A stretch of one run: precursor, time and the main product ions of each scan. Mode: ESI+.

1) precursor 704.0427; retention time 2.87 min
320.9905 | 6
402.0529 | 6
475.0539 | 6
495.7167 | 6
602.0248 | 17
622.0311 | 13
644.0099 | 100
645.0169 | 18

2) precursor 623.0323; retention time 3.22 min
287.9471 | 4
289.9442 | 7
290.9271 | 4
329.9599 | 4
331.9533 | 10
351.9603 | 7
353.9566 | 4
373.9667 | 4
393.9705 | 21
395.9646 | 4
413.9771 | 13
415.9731 | 12
455.9868 | 17
457.9830 | 6
475.9947 | 21
477.9899 | 36
478.9910 | 5
540.0063 | 100
541.0071 | 11
558.0167 | 31
559.0186 | 3
623.0325 | 96

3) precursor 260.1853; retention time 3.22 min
95.0844 | 3
98.0637 | 3
100.0759 | 100
101.0766 | 3
104.1078 | 2
107.0910 | 3
118.0853 | 33
120.0851 | 3
126.1016 | 3
133.1005 | 2
242.1785 | 11

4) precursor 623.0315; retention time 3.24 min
269.9365 | 4
287.9461 | 5
289.9418 | 6
331.9534 | 12
333.9488 | 4
351.9598 | 7
353.9556 | 6
373.9636 | 4
393.9705 | 23
395.9647 | 4
413.9775 | 16
415.9715 | 16
455.9870 | 21
457.9845 | 6
475.9940 | 23
477.9891 | 38
478.9872 | 5
540.0059 | 100
541.0082 | 13
558.0170 | 31
559.0234 | 4
623.0320 | 100

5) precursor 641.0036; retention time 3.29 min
181.0381 | 13
218.9371 | 14
287.0176 | 13
302.1028 | 14
477.9965 | 14
538.0099 | 18
549.8941 | 16
554.7925 | 14
562.0125 | 15
602.0229 | 100
603.0347 | 24
622.0294 | 14
641.0121 | 29

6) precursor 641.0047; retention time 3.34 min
200.1053 | 6
248.9865 | 6
561.9999 | 7
602.0177 | 100
603.0245 | 14
622.0200 | 7
641.0133 | 18

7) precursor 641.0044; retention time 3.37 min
190.9356 | 12
246.0495 | 11
367.0893 | 13
569.1489 | 10
582.0062 | 20
602.0235 | 100
603.0629 | 18
638.3437 | 10
641.0038 | 27

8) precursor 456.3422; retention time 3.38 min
95.0860 | 3
141.0915 | 2
159.0995 | 3
175.0994 | 2
182.1542 | 4
184.0724 | 2
197.1627 | 4
198.1484 | 100
199.1535 | 12
200.1632 | 33
214.1461 | 8
226.1819 | 4
242.1761 | 19
243.1769 | 3
269.2195 | 5
316.2608 | 2
438.3354 | 5
439.3283 | 4
440.3395 | 2
456.3441 | 63

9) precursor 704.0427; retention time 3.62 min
499.9627 | 5
602.0125 | 11
622.0224 | 7
644.0125 | 100
645.0148 | 13
646.0204 | 5

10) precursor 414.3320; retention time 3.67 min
99.0824 | 2
111.0855 | 2
128.1105 | 3
139.0729 | 3
155.1533 | 3
156.1386 | 100
157.1442 | 12
224.1681 | 4
227.2127 | 8
228.2184 | 3
242.1766 | 22
258.2560 | 4
299.2319 | 2
316.2534 | 2
396.3249 | 8
397.3140 | 6
414.3348 | 57

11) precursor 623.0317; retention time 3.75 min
269.9371 | 4
289.9441 | 6
329.9578 | 4
331.9536 | 10
333.9490 | 4
351.9592 | 9
353.9553 | 4
373.9648 | 4
393.9701 | 22
395.9662 | 4
413.9783 | 15
415.9711 | 14
455.9866 | 20
457.9835 | 4
475.9933 | 19
477.9899 | 38
478.9870 | 6
540.0064 | 100
541.0103 | 10
558.0168 | 34
623.0314 | 95

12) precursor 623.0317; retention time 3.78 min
125.9921 | 4
269.9377 | 4
289.9434 | 6
291.9399 | 4
331.9529 | 12
333.9485 | 4
351.9606 | 8
353.9585 | 5
393.9713 | 22
395.9663 | 4
413.9768 | 15
415.9731 | 13
455.9874 | 17
457.9841 | 7
475.9934 | 23
477.9894 | 38
478.9881 | 4
540.0065 | 99
541.0097 | 12
558.0177 | 35
559.0201 | 4
623.0329 | 100

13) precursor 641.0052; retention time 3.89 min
109.1021 | 13
392.2523 | 13
436.0525 | 13
465.2590 | 14
601.2738 | 13
602.0244 | 100
603.0171 | 11
603.2563 | 13
617.2408 | 11

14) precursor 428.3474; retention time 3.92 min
95.0861 | 3
142.0512 | 3
159.0677 | 2
170.1544 | 100
171.1580 | 5
213.1783 | 3
215.0229 | 2
224.1647 | 3
228.1585 | 3
241.2214 | 4
242.1764 | 19
259.2086 | 5
347.1592 | 3
382.1036 | 2
411.3327 | 7
428.3457 | 56

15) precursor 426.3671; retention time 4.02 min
125.0947 | 8
126.1273 | 5
129.1033 | 4
140.0058 | 3
173.1351 | 6
182.1529 | 100
183.1568 | 23
184.1689 | 39
211.0905 | 3
211.1545 | 4
214.1434 | 13
215.1508 | 4
216.1255 | 3
224.1596 | 4
228.1547 | 3
253.2236 | 5
300.2630 | 4
302.2767 | 4
408.3558 | 5
409.3413 | 3
426.3658 | 35

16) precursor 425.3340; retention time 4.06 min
95.0852 | 4
123.0462 | 5
124.1116 | 7
135.0752 | 4
182.1524 | 36
183.1611 | 7
184.1678 | 12
199.1879 | 5
200.1639 | 23
210.1881 | 10
211.1077 | 4
214.1488 | 5
224.1618 | 100
225.1664 | 14
229.1685 | 8
240.2048 | 4
247.0652 | 4
292.9823 | 4
306.8596 | 4
324.2678 | 4
351.2296 | 7
352.2262 | 6

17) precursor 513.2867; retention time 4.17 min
126.0219 | 22
157.1011 | 5
159.1170 | 9
183.1168 | 4
185.1322 | 7
199.1483 | 15
208.0638 | 21
209.1325 | 17
211.1484 | 8
213.1640 | 16
225.1637 | 6
227.1430 | 25
227.1786 | 11
229.1591 | 5
241.1948 | 7
295.2413 | 5
319.2415 | 29
337.2527 | 66
338.2557 | 7
462.2669 | 100
463.2706 | 10
480.2783 | 6

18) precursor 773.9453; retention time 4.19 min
227.1426 | 2
319.2411 | 4
337.2524 | 20
338.2560 | 5
462.2667 | 100
463.2702 | 27
464.2681 | 8
480.2775 | 69
481.2806 | 21
482.2790 | 6
498.2879 | 30
499.2903 | 9
500.2904 | 2
516.2987 | 10
517.3015 | 3

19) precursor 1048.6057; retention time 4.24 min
208.0634 | 13
337.2513 | 17
338.2538 | 3
417.3370 | 6
462.2666 | 100
463.2693 | 26
464.2723 | 6
478.2583 | 3
480.2787 | 23
481.2804 | 7
482.2843 | 3
498.2881 | 26
499.2898 | 6
500.2852 | 2
516.2997 | 38
517.3006 | 11
518.3005 | 3
538.2783 | 4

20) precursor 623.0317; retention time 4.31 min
289.9417 | 7
329.9574 | 4
331.9529 | 9
351.9600 | 6
393.9705 | 19
413.9754 | 13
415.9724 | 12
455.9874 | 17
457.9853 | 6
475.9930 | 21
477.9893 | 38
478.9898 | 4
540.0060 | 93
541.0092 | 10
558.0164 | 32
559.0203 | 4
585.2394 | 5
623.0309 | 100

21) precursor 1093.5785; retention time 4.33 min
253.1954 | 12
255.2099 | 12
271.2053 | 15
273.2208 | 12
395.2940 | 11
413.3036 | 76
414.3082 | 18
415.3181 | 8
431.3149 | 100
432.3188 | 28
433.3283 | 15
449.3240 | 19
467.3358 | 7
493.2608 | 32
494.2641 | 8
511.2711 | 47
512.2751 | 15
513.2769 | 6
529.2808 | 14
547.2919 | 9
933.6651 | 13
934.6666 | 8

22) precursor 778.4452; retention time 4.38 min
129.0915 | 2
253.1951 | 2
349.2879 | 3
367.2991 | 39
368.3030 | 10
385.3093 | 100
386.3129 | 27
387.3174 | 3
403.3199 | 92
404.3237 | 25
405.3263 | 4
421.3306 | 21
422.3347 | 6
439.3418 | 17
440.3439 | 4
465.2666 | 5
483.2777 | 15
484.2808 | 4

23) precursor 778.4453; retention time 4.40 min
208.0652 | 3
339.2675 | 3
367.3010 | 3
385.3099 | 12
386.3127 | 3
403.3165 | 8
415.3196 | 3
421.3319 | 3
443.3144 | 3
461.3258 | 4
464.2825 | 100
465.2863 | 37
466.2812 | 8
482.2920 | 13
483.2897 | 6
486.2613 | 4
500.3004 | 3
504.2804 | 3
518.1996 | 14
519.2061 | 3
522.2851 | 9
523.2928 | 4

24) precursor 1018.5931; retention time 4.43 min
367.2984 | 2
464.2825 | 100
465.2848 | 31
466.2842 | 8
467.2863 | 2
482.2915 | 18
483.2958 | 6
486.2642 | 4
500.3034 | 3
504.2733 | 6
522.2857 | 18
523.2926 | 4
965.5007 | 4
966.5078 | 3

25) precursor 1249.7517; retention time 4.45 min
464.2818 | 100
465.2847 | 29
466.2838 | 8
482.2937 | 72
483.2946 | 21
484.2947 | 6
485.3004 | 2
500.3015 | 39
501.3080 | 12
502.3059 | 6
981.5838 | 3
982.5914 | 3
999.5974 | 39
1000.6024 | 20
1001.6022 | 10
1002.6018 | 5
1003.6114 | 2

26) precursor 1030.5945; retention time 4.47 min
379.2989 | 4
397.3095 | 8
398.3122 | 2
415.3195 | 9
416.3240 | 3
433.3293 | 4
464.2823 | 100
465.2849 | 30
466.2830 | 8
477.2655 | 3
482.2929 | 53
483.2955 | 16
484.2938 | 5
495.2773 | 5
500.3034 | 22
501.3073 | 7
531.2975 | 2
932.6269 | 4
933.6284 | 2
950.6362 | 7
951.6414 | 4
1030.5961 | 3

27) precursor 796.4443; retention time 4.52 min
253.1944 | 22
255.2098 | 13
271.2053 | 17
273.2210 | 8
361.2885 | 5
379.2989 | 24
380.3037 | 7
397.3091 | 73
398.3127 | 20
415.3195 | 57
416.3229 | 16
433.3305 | 5
459.2562 | 7
477.2656 | 100
478.2688 | 30
479.2681 | 7
495.2762 | 96
496.2798 | 27
497.2782 | 9
513.2870 | 17
514.2912 | 5
531.2985 | 10

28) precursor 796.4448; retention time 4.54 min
253.1951 | 24
254.1993 | 6
255.2104 | 12
271.2056 | 20
273.2207 | 8
379.2997 | 25
380.3028 | 8
397.3096 | 75
398.3124 | 23
415.3204 | 57
416.3233 | 17
417.3303 | 6
433.3301 | 7
459.2553 | 7
477.2660 | 100
478.2685 | 29
479.2672 | 8
495.2769 | 99
496.2800 | 29
497.2802 | 9
513.2869 | 19
531.2966 | 10

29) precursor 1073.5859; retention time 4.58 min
381.3157 | 12
397.3091 | 15
399.3259 | 44
400.3279 | 13
411.3242 | 23
415.3203 | 13
417.3357 | 40
418.3380 | 13
429.3349 | 24
447.3445 | 17
465.3553 | 22
477.2665 | 22
479.2824 | 68
480.2855 | 15
495.2754 | 33
497.2914 | 100
498.2958 | 29
509.2921 | 14
515.3021 | 38
533.3126 | 41
555.2942 | 21
997.6626 | 16

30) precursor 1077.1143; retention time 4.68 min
399.3233 | 33
417.3364 | 27
457.3273 | 20
470.3825 | 23
475.3380 | 20
479.2813 | 59
480.2880 | 24
497.2930 | 100
498.2971 | 34
499.2978 | 11
515.3013 | 46
516.3088 | 15
533.3119 | 58
534.3179 | 16
550.3406 | 42
555.2961 | 72
556.2973 | 20
985.6654 | 29
1007.6455 | 27
1008.6559 | 17
1065.6250 | 17
1066.6338 | 12

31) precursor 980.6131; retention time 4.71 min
337.2499 | 7
355.2628 | 15
363.3038 | 8
381.3151 | 24
382.3189 | 10
399.3253 | 100
400.3289 | 35
412.2869 | 8
417.3354 | 46
418.3397 | 15
430.2943 | 81
431.2978 | 32
432.3082 | 8
448.3061 | 97
449.3068 | 33
461.2714 | 11
479.2816 | 83
480.2850 | 33
481.2869 | 7
497.2908 | 73
498.2932 | 23
499.2908 | 7

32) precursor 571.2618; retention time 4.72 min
381.3110 | 2
437.3134 | 2
439.3205 | 1
455.2714 | 2
457.3298 | 4
458.3266 | 1
471.2912 | 1
471.3440 | 1
473.3036 | 2
475.3415 | 13
476.3361 | 3
489.3628 | 2
492.3254 | 1
517.2310 | 3
527.2341 | 2
535.2380 | 2
551.2266 | 1
552.2354 | 1
553.2482 | 15
554.2606 | 3
569.2429 | 3
571.2595 | 100

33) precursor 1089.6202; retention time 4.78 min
253.1950 | 14
255.2103 | 12
271.2057 | 17
273.2207 | 16
337.2884 | 8
355.2988 | 10
393.3143 | 16
411.3252 | 73
412.3275 | 21
429.3362 | 76
430.3392 | 23
431.3442 | 5
447.3460 | 9
491.2827 | 67
492.2861 | 22
493.2866 | 7
509.2925 | 100
510.2957 | 27
511.2985 | 9
527.3033 | 16
545.3134 | 9
929.7078 | 7

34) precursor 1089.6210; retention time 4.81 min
253.1953 | 14
255.2088 | 14
271.2056 | 21
273.2210 | 21
337.2872 | 9
355.2980 | 12
393.3136 | 17
394.3153 | 6
411.3251 | 72
412.3277 | 22
429.3352 | 80
430.3402 | 23
447.3452 | 10
473.2702 | 8
491.2824 | 80
492.2850 | 25
493.2822 | 7
509.2921 | 100
510.2961 | 31
511.2947 | 9
527.3064 | 14
545.3145 | 8

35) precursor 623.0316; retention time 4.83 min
269.9386 | 4
289.9438 | 7
329.9582 | 4
331.9547 | 10
351.9609 | 8
353.9554 | 5
393.9702 | 20
413.9763 | 15
415.9725 | 13
455.9868 | 18
457.9847 | 6
475.9932 | 22
477.9889 | 36
478.9872 | 4
540.0052 | 100
541.0083 | 12
558.0154 | 30
559.0196 | 4
583.2598 | 6
623.0315 | 100

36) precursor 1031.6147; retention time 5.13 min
109.1012 | 7
255.2097 | 15
271.2060 | 22
272.2099 | 6
273.2220 | 14
309.2600 | 5
363.3068 | 9
365.3193 | 9
381.3128 | 25
382.3170 | 8
383.3288 | 24
399.3249 | 47
400.3282 | 16
401.3393 | 17
402.3428 | 5
417.3346 | 12
461.2715 | 40
462.2779 | 14
463.2798 | 7
479.2820 | 100
480.2847 | 28
481.2942 | 18

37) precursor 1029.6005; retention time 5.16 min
127.1119 | 6
255.2104 | 16
257.2242 | 5
271.2057 | 8
309.2576 | 14
363.3060 | 30
364.3069 | 6
381.3159 | 64
382.3165 | 15
399.3257 | 67
400.3284 | 21
401.3392 | 7
417.3351 | 26
418.3394 | 10
461.2701 | 49
462.2738 | 14
479.2813 | 100
480.2869 | 33
481.2843 | 12
497.2898 | 5
515.3035 | 15
559.2657 | 8

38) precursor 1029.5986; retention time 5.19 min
255.2066 | 2
363.3100 | 3
365.3158 | 5
381.3162 | 11
382.3188 | 2
383.3292 | 15
399.3255 | 10
401.3394 | 28
402.3497 | 5
417.3384 | 2
457.3349 | 3
459.3499 | 5
461.2687 | 11
462.2727 | 2
463.2878 | 40
464.2946 | 8
479.2805 | 11
481.2986 | 100
482.3016 | 18
499.3136 | 3
515.3331 | 8
516.3395 | 5

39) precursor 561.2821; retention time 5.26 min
107.0823 | 5
133.1013 | 5
142.9382 | 100
147.1184 | 5
148.0017 | 49
161.1332 | 6
201.1653 | 9
365.3220 | 9
381.3173 | 7
409.1755 | 7
425.3386 | 5
441.3566 | 6
459.3445 | 8
505.3061 | 5
506.3228 | 8
507.3300 | 5
525.3185 | 11
526.2870 | 11
528.3112 | 52
529.3128 | 12
546.3189 | 5
561.2844 | 89

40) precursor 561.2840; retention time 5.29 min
142.9380 | 100
144.9354 | 12
215.1769 | 3
227.1814 | 3
253.1927 | 5
255.2083 | 16
256.2134 | 3
271.2037 | 3
281.2269 | 3
308.2400 | 5
351.3044 | 4
391.3308 | 3
407.3263 | 3
409.3479 | 19
410.3454 | 5
425.3442 | 4
426.3400 | 3
427.3533 | 10
428.3662 | 3
441.3435 | 3
489.2999 | 3
561.2826 | 93

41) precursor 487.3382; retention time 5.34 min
119.0854 | 11
135.0781 | 6
137.1306 | 7
161.0072 | 7
251.0653 | 9
355.1164 | 4
427.3199 | 6
431.2243 | 6
487.3376 | 100

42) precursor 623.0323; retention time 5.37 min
269.9364 | 4
289.9417 | 7
331.9538 | 10
351.9598 | 9
353.9565 | 4
393.9699 | 19
395.9643 | 4
413.9762 | 13
415.9726 | 12
455.9866 | 17
457.9820 | 5
475.9930 | 20
477.9900 | 36
540.0051 | 95
541.0074 | 11
558.0162 | 33
559.0234 | 4
623.0316 | 100

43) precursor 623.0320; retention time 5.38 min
269.9359 | 3
287.9465 | 3
289.9440 | 6
291.9388 | 4
311.9459 | 3
331.9556 | 11
333.9482 | 3
351.9626 | 8
353.9558 | 4
393.9699 | 22
413.9776 | 13
415.9728 | 14
455.9886 | 18
457.9836 | 7
475.9954 | 20
477.9900 | 35
478.9873 | 4
540.0068 | 100
541.0090 | 11
558.0159 | 34
623.0330 | 96

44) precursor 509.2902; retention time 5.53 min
141.0914 | 8
147.1176 | 8
161.1309 | 6
167.0996 | 5
197.1272 | 7
201.1588 | 9
213.1611 | 6
255.2169 | 13
391.3366 | 5
407.0598 | 5
411.3242 | 100
412.3245 | 15
429.3326 | 7

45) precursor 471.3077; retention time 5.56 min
121.0973 | 6
129.0621 | 2
173.1388 | 2
199.1471 | 2
217.0588 | 2
225.1653 | 2
236.8631 | 2
253.1961 | 4
307.2081 | 2
453.2900 | 4
469.2916 | 100
469.3699 | 2
471.3059 | 47

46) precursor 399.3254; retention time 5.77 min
109.1069 | 10
115.9617 | 12
123.1149 | 4
131.0863 | 6
133.9679 | 15
135.1212 | 5
150.1367 | 5
151.9817 | 9
159.1166 | 7
201.1595 | 5
213.1665 | 6
247.9304 | 9
254.9224 | 5
255.2210 | 7
296.2948 | 100
297.3005 | 20
311.2816 | 4
313.9456 | 5
373.9698 | 6
375.9576 | 4
381.3220 | 5
393.9594 | 4

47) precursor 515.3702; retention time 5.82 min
95.0115 | 6
104.1064 | 24
107.0512 | 4
146.9825 | 23
175.9527 | 5
216.9784 | 7
243.0833 | 4
310.0710 | 5
313.2727 | 51
314.2786 | 7
331.2063 | 4
334.9557 | 6
459.2494 | 100
460.2485 | 13
478.3255 | 4
515.3708 | 31

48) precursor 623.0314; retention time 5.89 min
125.9913 | 4
289.9428 | 5
290.9282 | 4
291.9403 | 5
329.9583 | 4
331.9543 | 12
351.9605 | 7
352.9463 | 5
393.9709 | 20
395.9660 | 4
413.9773 | 11
415.9732 | 14
455.9883 | 22
457.9861 | 8
475.9933 | 19
477.9901 | 37
478.9881 | 4
540.0079 | 100
541.0089 | 14
558.0172 | 32
559.0204 | 5
623.0325 | 98

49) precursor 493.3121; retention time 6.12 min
104.1069 | 6
119.0900 | 5
172.9821 | 4
184.0737 | 26
397.3366 | 4
423.3387 | 6
493.3105 | 100

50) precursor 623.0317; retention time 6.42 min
269.9356 | 4
287.9457 | 4
289.9430 | 6
292.9255 | 4
331.9536 | 12
333.9475 | 4
351.9585 | 7
353.9570 | 4
373.9622 | 4
393.9703 | 19
411.9780 | 4
413.9759 | 15
415.9722 | 12
455.9869 | 18
457.9860 | 7
475.9953 | 24
477.9891 | 36
540.0062 | 100
541.0068 | 10
558.0159 | 30
559.0206 | 4
623.0316 | 91

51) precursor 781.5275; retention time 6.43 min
156.9988 | 2
184.0741 | 31
285.0033 | 2
781.5284 | 100

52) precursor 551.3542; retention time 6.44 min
127.0352 | 2
184.0725 | 15
210.9569 | 2
315.0858 | 2
393.7297 | 2
407.2083 | 2
473.3121 | 4
551.3571 | 100

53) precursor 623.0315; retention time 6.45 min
269.9361 | 4
287.9498 | 4
289.9432 | 5
329.9594 | 4
331.9529 | 13
351.9592 | 8
353.9532 | 6
373.9634 | 4
393.9695 | 20
395.9647 | 4
413.9778 | 13
415.9726 | 11
455.9881 | 20
457.9844 | 6
475.9933 | 22
477.9893 | 35
478.9881 | 4
540.0054 | 94
541.0073 | 10
558.0156 | 33
559.0169 | 4
623.0314 | 100

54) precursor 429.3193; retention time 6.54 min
141.0714 | 4
147.1156 | 5
311.2939 | 51
312.3023 | 9
324.3262 | 19
409.3410 | 8
427.3191 | 100
429.3203 | 54

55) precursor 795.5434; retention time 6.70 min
133.0873 | 2
184.0720 | 7
212.9290 | 1
602.0269 | 2
729.9392 | 3
731.9394 | 3
795.5416 | 100

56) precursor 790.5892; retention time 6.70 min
133.0846 | 29
134.0894 | 4
149.0971 | 3
177.1129 | 35
178.1179 | 3
184.0728 | 100
185.0758 | 5
186.0785 | 4
219.1215 | 3
221.1383 | 4
240.1524 | 3
242.9143 | 3
327.1992 | 3
352.2834 | 4
591.3539 | 9
711.9250 | 3
790.5982 | 5

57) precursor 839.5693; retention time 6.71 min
184.0739 | 12
204.0764 | 5
384.3309 | 6
723.5141 | 5
839.5663 | 100

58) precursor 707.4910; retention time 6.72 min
133.0878 | 1
184.0723 | 3
185.0796 | 1
644.0109 | 1
707.4911 | 100

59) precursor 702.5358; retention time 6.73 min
131.0692 | 17
133.0853 | 100
134.0920 | 12
159.0999 | 6
177.1126 | 92
178.1168 | 10
184.0714 | 72
219.1181 | 6
221.1371 | 19
222.1422 | 6
239.1464 | 11
265.1652 | 10
283.1810 | 7
327.1985 | 10
355.0667 | 6
371.2323 | 9
415.2492 | 7
459.2819 | 10
503.3056 | 61
504.3061 | 16
644.0173 | 21
702.5451 | 10

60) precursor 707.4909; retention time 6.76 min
184.0754 | 18
201.1067 | 2
436.1957 | 2
441.0876 | 2
579.9780 | 2
645.0152 | 3
707.4891 | 100

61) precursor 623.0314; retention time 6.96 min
269.9394 | 4
289.9429 | 6
290.9300 | 4
291.9409 | 5
331.9533 | 12
349.9653 | 4
351.9599 | 8
353.9565 | 6
373.9648 | 4
393.9705 | 21
413.9760 | 14
415.9723 | 13
455.9879 | 21
457.9850 | 5
475.9946 | 21
477.9892 | 36
478.9876 | 4
540.0062 | 100
541.0079 | 11
558.0163 | 33
559.0193 | 4
623.0317 | 96

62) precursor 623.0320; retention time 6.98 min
269.9376 | 5
287.9506 | 4
289.9426 | 7
331.9541 | 11
333.9509 | 4
351.9594 | 8
353.9555 | 5
373.9652 | 4
393.9717 | 23
395.9650 | 4
413.9763 | 12
415.9734 | 12
455.9872 | 20
457.9831 | 8
475.9951 | 21
477.9892 | 38
478.9871 | 4
540.0067 | 100
541.0065 | 12
558.0166 | 33
559.0183 | 3
623.0323 | 90

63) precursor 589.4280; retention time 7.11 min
120.0800 | 5
178.1331 | 6
184.0733 | 12
209.1476 | 5
351.9354 | 5
409.2761 | 5
447.3026 | 5
586.3807 | 5
589.4247 | 100

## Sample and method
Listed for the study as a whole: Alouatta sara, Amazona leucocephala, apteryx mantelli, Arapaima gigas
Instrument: maXis
Extract: methanol (100%)
Method: positive ESI, C18, maXis qTOF
Order: anura
Material: gall bladder
Dataset: BileAcid - AnimalExtracts 88 positive
